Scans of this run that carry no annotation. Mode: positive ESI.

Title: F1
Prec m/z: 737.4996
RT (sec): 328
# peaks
• 133.0994;4
• 158.9841;5
• 173.1311;5
• 211.1467;5
• 215.1202;4
• 282.0835;4
• 329.2034;5
• 329.2451;4
• 360.1338;4
• 387.1505;4
• 393.2072;4
• 402.1721;5
• 422.1302;5
• 554.3066;5
• 620.9630;6
• 688.4675;5
• 735.3329;6
• 737.5049;100
//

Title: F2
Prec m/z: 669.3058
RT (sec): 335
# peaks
• 227.1744;6
• 285.2226;7
• 287.1966;9
• 359.2171;7
• 367.2215;10
• 429.2265;7
• 445.2083;6
• 487.2653;7
• 489.2505;8
• 547.2866;14
• 548.2866;11
• 549.2667;18
• 550.2566;9
• 607.3081;26
• 609.2895;32
• 610.2935;10
• 667.3279;53
• 669.3135;100
//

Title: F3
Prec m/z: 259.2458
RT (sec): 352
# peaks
• 230.2484;100
• 231.2545;12
• 240.2289;22
• 259.2462;45
//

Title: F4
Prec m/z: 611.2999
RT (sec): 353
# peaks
• 87.0425;7
• 131.0847;7
• 147.1157;5
• 161.1315;3
• 229.1978;4
• 371.2176;4
• 385.1775;4
• 431.2459;5
• 489.2544;4
• 489.2799;5
• 491.2530;7
• 491.3032;4
• 492.2623;5
• 549.3016;7
• 551.2838;17
• 552.2864;9
• 609.3195;40
• 611.3033;100
//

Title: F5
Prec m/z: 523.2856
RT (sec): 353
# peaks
• 105.0721;7
• 133.0990;8
• 135.1216;7
• 161.1356;9
• 175.1487;7
• 184.0745;22
• 343.2252;10
• 345.2070;7
• 383.2434;10
• 403.2486;21
• 405.2175;22
• 443.2585;17
• 463.2669;16
• 465.2472;22
• 503.3326;9
• 506.9980;9
• 521.2725;12
• 523.2910;100
//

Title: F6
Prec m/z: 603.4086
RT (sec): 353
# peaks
• 123.1150;11
• 131.0843;14
• 133.0991;14
• 146.1031;17
• 147.1177;16
• 171.0869;13
• 173.1333;19
• 187.1469;11
• 201.1569;13
• 229.1950;23
• 242.2034;9
• 272.1850;10
• 285.2202;12
• 289.2159;20
• 529.3052;11
• 595.6917;9
• 601.3606;11
• 603.3996;100
//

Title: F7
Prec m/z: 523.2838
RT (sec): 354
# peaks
• 89.0583;15
• 95.9170;12
• 113.0616;15
• 115.0510;16
• 147.1150;15
• 243.1988;13
• 254.1623;11
• 343.2323;16
• 345.2054;40
• 403.2420;25
• 405.2313;18
• 433.1864;12
• 463.2845;15
• 464.2950;12
• 498.9472;13
• 521.2682;21
• 521.3302;14
• 523.2868;100
//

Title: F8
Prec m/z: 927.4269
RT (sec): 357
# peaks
• 100.9226;11
• 171.1129;12
• 213.1609;9
• 216.1485;9
• 508.2787;9
• 515.6886;14
• 688.3508;9
• 747.8884;9
• 749.4580;12
• 750.3843;9
• 807.3631;10
• 828.5658;9
• 865.4188;12
• 867.3956;28
• 884.0467;9
• 912.5791;10
• 925.4403;50
• 927.4255;100
//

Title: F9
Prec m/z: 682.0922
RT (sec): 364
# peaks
• 89.0600;68
• 121.0666;24
• 133.0854;98
• 165.0881;30
• 177.1117;100
• 247.2057;31
• 254.1449;23
• 289.1938;24
• 309.1918;26
• 385.1755;51
• 407.2058;44
• 451.2331;25
• 674.7599;30
• 678.9437;25
• 679.4399;44
• 680.1069;53
• 680.4333;47
• 682.0862;91
//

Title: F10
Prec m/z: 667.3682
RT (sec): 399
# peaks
• 133.0837;6
• 175.1452;6
• 367.2611;8
• 425.3095;6
• 427.2852;5
• 485.3249;6
• 486.3332;4
• 487.2998;9
• 547.3248;18
• 606.3734;6
• 607.3438;18
• 608.3488;10
• 649.4971;5
• 663.4662;9
• 664.3683;7
• 664.4664;8
• 665.3832;20
• 667.3677;100
//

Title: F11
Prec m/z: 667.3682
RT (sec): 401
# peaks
• 89.0606;8
• 149.1346;5
• 168.8548;5
• 187.1577;4
• 251.2086;5
• 427.2788;9
• 487.3008;8
• 545.3415;7
• 547.3198;14
• 605.3685;8
• 607.3444;37
• 608.3670;6
• 609.3542;6
• 650.7064;5
• 664.4584;19
• 665.3958;45
• 665.4865;5
• 667.3672;100
//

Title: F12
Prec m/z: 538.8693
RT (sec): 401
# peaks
• 87.0428;22
• 89.0603;100
• 97.1018;28
• 117.0930;32
• 124.0801;31
• 133.0833;67
• 166.0911;49
• 177.1109;24
• 232.1317;43
• 276.1564;31
• 357.2489;20
• 359.3026;20
• 377.2473;27
• 389.2559;19
• 439.0855;21
• 530.3490;99
• 530.8790;37
• 538.8712;58
//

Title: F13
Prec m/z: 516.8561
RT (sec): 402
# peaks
• 89.0587;98
• 111.1149;56
• 117.0909;85
• 118.0964;53
• 133.0853;75
• 144.0781;47
• 177.1136;100
• 199.1209;55
• 215.1458;63
• 221.1383;51
• 279.2083;43
• 323.2157;39
• 333.1956;60
• 377.2132;56
• 417.2345;55
• 417.7470;60
• 433.2368;37
• 508.8427;51
//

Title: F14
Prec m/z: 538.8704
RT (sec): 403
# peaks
• 85.1017;47
• 87.0448;54
• 89.0571;48
• 107.0702;58
• 133.0885;41
• 166.0947;58
• 177.1129;90
• 183.2095;66
• 276.1674;55
• 295.6788;31
• 364.1015;30
• 439.2542;83
• 457.3393;34
• 528.8809;40
• 530.3578;84
• 530.8610;66
• 536.7833;33
• 538.8662;100
//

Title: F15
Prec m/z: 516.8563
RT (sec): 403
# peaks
• 89.0603;100
• 99.0826;38
• 115.0729;44
• 117.0901;50
• 133.0880;76
• 144.0773;41
• 146.0878;37
• 186.1281;57
• 210.1098;60
• 221.1362;41
• 254.1377;47
• 323.2414;42
• 333.1828;39
• 377.2139;38
• 389.2545;76
• 417.2392;41
• 487.3230;50
• 516.8558;54
//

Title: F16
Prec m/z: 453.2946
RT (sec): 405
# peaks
• 89.0626;12
• 102.0668;5
• 107.0747;3
• 109.1079;3
• 124.0806;5
• 133.0864;18
• 144.0795;5
• 177.1122;4
• 188.1032;3
• 333.1833;3
• 351.1997;9
• 421.2429;5
• 422.0376;3
• 437.2385;3
• 442.3054;7
• 442.7965;3
• 451.2957;3
• 453.2923;100
//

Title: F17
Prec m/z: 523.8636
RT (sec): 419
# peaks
• 89.0576;58
• 133.0870;34
• 134.0904;34
• 166.0870;30
• 177.1110;100
• 188.1071;46
• 232.1347;37
• 276.1698;40
• 417.2421;59
• 417.7423;37
• 463.3018;56
• 464.3146;37
• 509.4024;27
• 515.3478;70
• 515.8700;50
• 521.3333;47
• 522.2821;60
• 523.8591;53
//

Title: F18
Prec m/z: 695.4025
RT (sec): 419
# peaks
• 89.0578;10
• 93.0735;6
• 121.0997;7
• 131.0840;6
• 175.1504;6
• 187.1566;9
• 339.3063;6
• 515.3469;16
• 571.3304;6
• 575.3561;15
• 595.4161;5
• 635.3856;32
• 636.3732;5
• 680.4328;9
• 692.3854;6
• 692.4590;10
• 693.4163;23
• 695.4031;100
//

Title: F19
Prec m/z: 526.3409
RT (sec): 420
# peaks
• 89.0599;22
• 133.0846;15
• 134.0841;3
• 177.1127;15
• 188.1031;10
• 210.1176;8
• 232.1259;8
• 298.1758;3
• 403.2840;5
• 417.2473;9
• 515.3468;14
• 515.8548;8
• 516.8528;3
• 523.3241;20
• 523.8698;8
• 524.3205;14
• 524.3553;11
• 526.3421;100
//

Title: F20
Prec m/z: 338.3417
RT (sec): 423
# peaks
• 95.0854;17
• 97.1009;11
• 137.1327;14
• 142.1234;11
• 156.1361;11
• 189.1681;9
• 212.1917;17
• 225.2226;9
• 226.2237;9
• 235.2478;12
• 251.2345;8
• 263.2434;10
• 268.3029;17
• 276.8631;9
• 321.3032;11
• 321.3205;17
• 321.3881;9
• 338.3440;100
//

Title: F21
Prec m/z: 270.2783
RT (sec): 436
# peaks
• 81.0672;5
• 85.0955;5
• 115.0729;5
• 116.1034;4
• 126.1059;9
• 144.1460;5
• 158.1555;4
• 179.1840;4
• 215.0797;4
• 228.1908;5
• 228.2308;51
• 229.2431;4
• 265.2867;3
• 270.2771;100
//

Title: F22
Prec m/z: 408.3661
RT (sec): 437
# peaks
• 89.0609;6
• 113.1332;4
• 133.0854;16
• 151.0955;9
• 165.1265;4
• 177.1113;7
• 195.1214;20
• 196.1080;4
• 196.1245;4
• 255.2230;4
• 287.2624;3
• 333.0167;6
• 348.2566;4
• 363.2145;5
• 391.3440;100
• 392.3528;9
• 393.3473;4
• 406.1747;4
//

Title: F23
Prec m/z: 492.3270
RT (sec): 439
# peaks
• 89.0580;10
• 95.0834;11
• 116.9989;8
• 117.0943;8
• 133.0858;13
• 146.0973;12
• 173.1196;9
• 177.1137;17
• 199.1265;8
• 243.1461;8
• 283.2645;51
• 284.2646;14
• 351.7019;7
• 489.2687;8
• 489.3234;100
• 489.8225;47
• 490.3258;19
• 490.3730;8
//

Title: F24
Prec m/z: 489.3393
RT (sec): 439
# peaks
• 80.0549;12
• 89.0583;22
• 102.0684;23
• 131.0736;13
• 133.0852;100
• 144.0792;13
• 164.0945;15
• 178.1167;20
• 188.1044;14
• 221.1368;13
• 243.1571;14
• 283.2615;30
• 284.2642;16
• 323.2497;11
• 443.9851;18
• 478.3274;25
• 486.8594;15
• 487.3108;21
//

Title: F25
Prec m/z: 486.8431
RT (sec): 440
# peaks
• 89.0584;56
• 133.0850;100
• 155.0998;24
• 157.1213;13
• 175.1452;19
• 177.1157;44
• 193.0327;20
• 210.1153;26
• 221.1406;20
• 245.1975;12
• 255.1619;13
• 276.1626;15
• 362.2203;13
• 373.2118;31
• 373.7101;15
• 387.3400;15
• 430.2680;16
• 478.3363;20
//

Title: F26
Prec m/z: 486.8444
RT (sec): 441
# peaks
• 80.0557;42
• 85.1061;47
• 112.0449;41
• 113.1363;48
• 133.0886;49
• 149.1307;40
• 177.1140;86
• 188.1052;100
• 221.1393;54
• 232.1264;80
• 239.1286;52
• 254.1384;72
• 362.2164;48
• 373.7134;45
• 478.3271;52
• 478.8272;77
• 481.2666;54
• 485.3361;54
//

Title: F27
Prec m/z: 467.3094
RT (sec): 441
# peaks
• 89.0599;15
• 124.0779;10
• 132.1055;6
• 133.0847;32
• 146.0954;7
• 164.1064;7
• 175.1019;6
• 199.1241;12
• 239.1477;8
• 239.2441;7
• 283.2825;7
• 351.1956;12
• 437.2408;9
• 456.3186;10
• 457.3192;6
• 465.1795;7
• 465.3034;9
• 467.3089;100
//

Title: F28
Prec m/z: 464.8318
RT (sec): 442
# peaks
• 89.0587;76
• 90.0629;28
• 99.1192;29
• 102.0651;35
• 113.1353;29
• 115.0819;33
• 124.0819;31
• 133.0845;100
• 134.0886;34
• 144.0750;37
• 155.1750;30
• 199.1486;50
• 210.1251;32
• 287.2677;28
• 339.1586;29
• 360.2274;29
• 463.3084;30
• 464.8361;35
//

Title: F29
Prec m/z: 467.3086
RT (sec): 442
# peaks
• 83.0892;6
• 86.0554;5
• 89.0586;13
• 133.0818;8
• 145.0975;7
• 161.1260;9
• 168.1061;6
• 211.2378;5
• 253.0885;5
• 281.2825;5
• 339.1870;5
• 349.2820;5
• 416.2054;6
• 421.3621;6
• 437.1660;5
• 449.3727;5
• 464.2784;4
• 467.3135;100
//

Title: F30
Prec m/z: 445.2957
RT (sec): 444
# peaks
• 87.0443;8
• 89.0610;9
• 107.0650;9
• 165.0868;12
• 199.1216;10
• 205.1256;10
• 222.9548;9
• 229.1566;14
• 245.0792;8
• 270.1732;9
• 283.2064;8
• 363.2528;7
• 385.3372;9
• 415.2498;8
• 425.9623;8
• 428.3571;8
• 443.3368;15
• 445.2930;100
//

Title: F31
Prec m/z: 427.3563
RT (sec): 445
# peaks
• 85.0275;33
• 129.1282;21
• 137.1155;13
• 157.0308;13
• 165.0930;41
• 167.0928;17
• 187.1219;20
• 289.2907;12
• 322.3063;19
• 323.3133;18
• 357.7251;18
• 366.7396;12
• 392.3371;18
• 402.7613;12
• 411.3301;14
• 424.7904;13
• 425.2863;55
• 427.3542;100
//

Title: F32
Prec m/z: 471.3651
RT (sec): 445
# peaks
• 84.0795;11
• 117.0931;14
• 184.1017;17
• 190.0153;14
• 200.0312;11
• 205.0939;10
• 237.2108;13
• 238.9709;7
• 255.1821;14
• 271.2517;13
• 275.2714;8
• 291.2688;7
• 334.2678;10
• 353.2309;25
• 424.3396;8
• 453.3572;12
• 454.3670;9
• 471.3655;100
//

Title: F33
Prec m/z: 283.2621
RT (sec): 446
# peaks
• 85.0302;7
• 95.0839;7
• 111.9650;8
• 112.0818;5
• 177.1635;4
• 212.2004;6
• 226.8894;7
• 232.8776;5
• 235.9743;8
• 242.2831;7
• 247.2370;6
• 259.8891;9
• 263.2367;12
• 281.2565;8
• 283.2658;100
//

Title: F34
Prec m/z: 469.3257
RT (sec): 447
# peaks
• 177.1038;50
• 189.0763;48
• 201.1689;64
• 234.0023;62
• 235.1524;60
• 237.9267;62
• 254.1454;54
• 338.1528;48
• 411.3012;66
• 420.1051;50
• 423.3347;54
• 448.4762;46
• 456.4669;54
• 466.3028;54
• 466.3617;72
• 467.3684;60
• 467.5363;100
• 467.8103;64
//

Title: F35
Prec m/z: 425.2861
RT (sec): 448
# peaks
• 80.9121;6
• 81.0330;7
• 85.0289;6
• 175.1129;5
• 188.0590;6
• 189.1695;4
• 199.0148;4
• 277.1189;4
• 283.2621;10
• 316.9005;8
• 320.3325;3
• 348.3178;4
• 367.2846;4
• 385.2552;5
• 407.3049;3
• 407.7813;7
• 425.2839;100
//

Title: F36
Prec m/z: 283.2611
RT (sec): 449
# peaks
• 83.0476;7
• 111.1209;10
• 208.8851;6
• 225.2383;7
• 241.8880;7
• 242.2805;9
• 280.2017;7
• 283.2625;100
//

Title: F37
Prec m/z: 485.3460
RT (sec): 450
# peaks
• 114.0937;4
• 115.0748;4
• 175.1072;3
• 268.1301;3
• 311.2827;3
• 397.2666;3
• 468.0113;3
• 482.4580;3
• 483.3947;2
• 485.3427;100
//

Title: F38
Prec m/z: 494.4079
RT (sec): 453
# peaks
• 85.1005;4
• 89.0606;11
• 133.0869;7
• 177.1136;5
• 283.1747;8
• 283.2631;100
• 284.2652;15
• 285.2715;4
• 477.3740;7
• 478.3911;5
• 494.4115;6
//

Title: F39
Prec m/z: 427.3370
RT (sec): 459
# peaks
• 119.0850;3
• 120.0818;18
• 166.0881;27
• 170.8183;6
• 219.1491;3
• 236.1168;3
• 265.2498;7
• 278.9446;5
• 289.2516;4
• 336.3015;3
• 405.2387;4
• 410.3085;3
• 412.3366;4
• 413.3309;3
• 425.2720;4
• 427.3380;100
//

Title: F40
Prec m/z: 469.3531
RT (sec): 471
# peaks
• 93.0691;8
• 111.1176;9
• 137.1299;5
• 152.1511;4
• 176.1327;7
• 177.1558;3
• 183.1707;4
• 189.1603;5
• 249.1507;5
• 284.8031;4
• 289.2884;4
• 290.2887;5
• 297.0120;9
• 398.3458;6
• 466.5293;11
• 467.2911;4
• 467.5237;4
• 469.3490;100
//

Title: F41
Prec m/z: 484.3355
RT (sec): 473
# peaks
• 81.0303;9
• 115.1104;15
• 123.1144;8
• 133.0842;8
• 134.0931;12
• 178.1150;13
• 185.1406;15
• 203.1615;9
• 233.1826;13
• 267.2688;21
• 283.1602;10
• 291.2577;11
• 310.3023;10
• 311.2947;100
• 312.2966;24
• 366.3160;9
• 464.2713;9
• 481.3025;9
//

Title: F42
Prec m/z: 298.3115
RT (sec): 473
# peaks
• 95.0861;4
• 102.0930;8
• 256.2629;100
• 257.2696;31
• 298.3123;95
//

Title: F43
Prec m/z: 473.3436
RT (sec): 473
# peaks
• 87.0434;9
• 89.0598;10
• 102.0681;7
• 124.0790;8
• 133.0885;26
• 175.1494;5
• 177.1104;15
• 178.1088;7
• 199.1178;6
• 221.1458;6
• 263.2296;8
• 267.2731;7
• 311.1855;5
• 311.2581;7
• 311.2932;100
• 312.2982;32
• 313.3116;7
• 471.3246;19
//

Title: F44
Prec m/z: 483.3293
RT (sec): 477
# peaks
• 87.0458;4
• 115.1160;7
• 150.0795;8
• 162.9105;8
• 171.1161;6
• 233.1784;6
• 242.2834;6
• 281.2406;5
• 311.0829;4
• 331.2289;6
• 377.1679;4
• 439.8349;4
• 477.3496;3
• 480.5518;4
• 481.2205;4
• 481.5518;3
• 483.3331;100
//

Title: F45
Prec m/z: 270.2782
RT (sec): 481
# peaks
• 83.0840;5
• 85.0980;6
• 172.9785;7
• 270.2820;100
//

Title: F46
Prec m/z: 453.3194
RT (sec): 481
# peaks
• 98.9850;8
• 131.0115;7
• 157.0812;6
• 157.0986;8
• 161.1321;9
• 177.1161;6
• 177.1694;6
• 187.0533;8
• 215.1321;5
• 216.1777;8
• 219.9663;6
• 255.2676;9
• 383.3418;5
• 406.3114;6
• 451.2951;7
• 453.3174;100
//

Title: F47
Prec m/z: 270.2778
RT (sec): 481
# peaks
• 88.0765;5
• 137.0898;7
• 199.0956;5
• 268.2643;7
• 270.2766;100
//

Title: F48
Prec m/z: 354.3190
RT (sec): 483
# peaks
• 77.0033;7
• 89.0404;9
• 95.0129;8
• 97.0988;7
• 99.0595;8
• 99.1149;9
• 111.1175;11
• 161.1017;10
• 258.8472;8
• 295.1529;7
• 295.2990;10
• 310.3136;7
• 313.2903;28
• 331.2574;7
• 331.3015;100
• 332.3102;14
• 337.3064;9
• 354.3164;34
//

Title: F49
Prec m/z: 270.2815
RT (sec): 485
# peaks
• 81.0684;5
• 83.0880;3
• 156.0195;6
• 189.1156;3
• 230.1358;3
• 270.2800;100
//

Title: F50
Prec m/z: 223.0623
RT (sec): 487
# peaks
• 132.9579;19
• 137.9600;24
• 143.8723;26
• 156.9830;29
• 157.9830;17
• 165.1289;16
• 167.0553;27
• 177.9531;14
• 190.9953;14
• 191.9987;21
• 196.9749;17
• 200.9744;78
• 203.9569;18
• 207.0316;44
• 209.0114;45
• 211.0098;17
• 223.0611;100
//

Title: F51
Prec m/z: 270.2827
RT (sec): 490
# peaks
• 83.0884;2
• 84.0825;3
• 95.0859;3
• 156.0009;3
• 228.9933;2
• 246.9088;2
• 270.2794;100
//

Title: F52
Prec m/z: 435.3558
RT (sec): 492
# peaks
• 85.1008;5
• 89.0587;5
• 98.9835;100
• 100.9865;8
• 116.9958;13
• 231.0087;3
• 245.1336;4
• 247.0066;5
• 267.1742;11
• 274.8378;4
• 319.2592;4
• 321.1411;4
• 406.2505;4
• 415.2909;5
• 433.3051;6
//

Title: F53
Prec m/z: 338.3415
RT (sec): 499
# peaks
• 81.0710;7
• 83.0815;7
• 86.0596;10
• 95.0828;12
• 109.1030;13
• 125.0975;18
• 125.1306;8
• 135.1206;8
• 142.1178;8
• 153.1221;7
• 201.1749;9
• 254.2405;10
• 257.8293;7
• 282.2881;7
• 303.3075;7
• 321.3093;19
• 322.3135;7
• 338.3440;100
//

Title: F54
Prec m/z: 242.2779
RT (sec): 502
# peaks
• 85.1003;100
• 86.1044;27
• 171.1176;18
• 177.9566;25
//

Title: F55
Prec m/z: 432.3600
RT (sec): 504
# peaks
• 81.0701;7
• 98.9848;100
• 113.9379;7
• 116.9975;11
• 121.0641;7
• 135.0823;10
• 151.0740;14
• 152.0858;10
• 163.0724;7
• 164.0788;9
• 165.0881;6
• 189.0937;11
• 191.1076;52
• 196.9746;6
• 230.0047;9
• 267.1712;13
• 430.3102;9
• 432.3576;39
//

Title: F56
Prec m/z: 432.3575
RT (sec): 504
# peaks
• 85.1009;4
• 92.0593;4
• 95.0887;4
• 97.1021;6
• 98.9839;100
• 111.1115;4
• 116.9947;11
• 151.0765;7
• 152.0823;15
• 164.0830;15
• 165.0871;6
• 189.0920;13
• 191.1052;65
• 192.1137;8
• 195.0026;5
• 218.1275;8
• 267.1734;10
• 432.3594;53
//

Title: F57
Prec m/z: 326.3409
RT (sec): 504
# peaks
• 135.1137;6
• 207.2105;3
• 229.1956;4
• 251.9165;3
• 261.8898;4
• 263.8591;6
• 282.3210;4
• 283.3191;4
• 284.2924;22
• 285.2933;3
• 310.3195;4
• 324.3278;12
• 326.3445;100
//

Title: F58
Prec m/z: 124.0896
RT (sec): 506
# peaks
• 83.0577;8
• 124.0860;100
//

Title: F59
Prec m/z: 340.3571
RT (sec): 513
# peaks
• 79.0550;4
• 83.0854;5
• 86.0911;4
• 88.0751;6
• 101.0734;3
• 107.0212;5
• 108.0905;4
• 109.1034;3
• 113.1345;3
• 125.0934;3
• 138.0689;3
• 256.2365;4
• 282.2776;4
• 298.3155;5
• 321.3206;8
• 338.2950;3
• 338.3430;26
• 340.3547;100
//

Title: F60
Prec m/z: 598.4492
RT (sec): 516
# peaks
• 81.0290;40
• 87.0435;55
• 101.0946;27
• 114.8925;21
• 115.1099;39
• 117.0895;63
• 173.1513;100
• 175.1292;21
• 214.1548;35
• 231.2006;27
• 233.1741;43
• 234.1845;23
• 261.1680;24
• 279.2292;37
• 300.7529;24
• 371.2434;22
• 465.1509;22
• 595.2764;23
//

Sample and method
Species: Homo sapiens
Mass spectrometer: maXis impact HD
Preparation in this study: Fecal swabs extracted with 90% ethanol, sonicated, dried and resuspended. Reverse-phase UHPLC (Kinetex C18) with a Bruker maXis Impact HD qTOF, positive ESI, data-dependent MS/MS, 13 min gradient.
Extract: 90% ethanol-water
Method: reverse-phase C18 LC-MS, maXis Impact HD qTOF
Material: stool (fecal swab)
Study: American Gut Phase 1 - Metabolomics
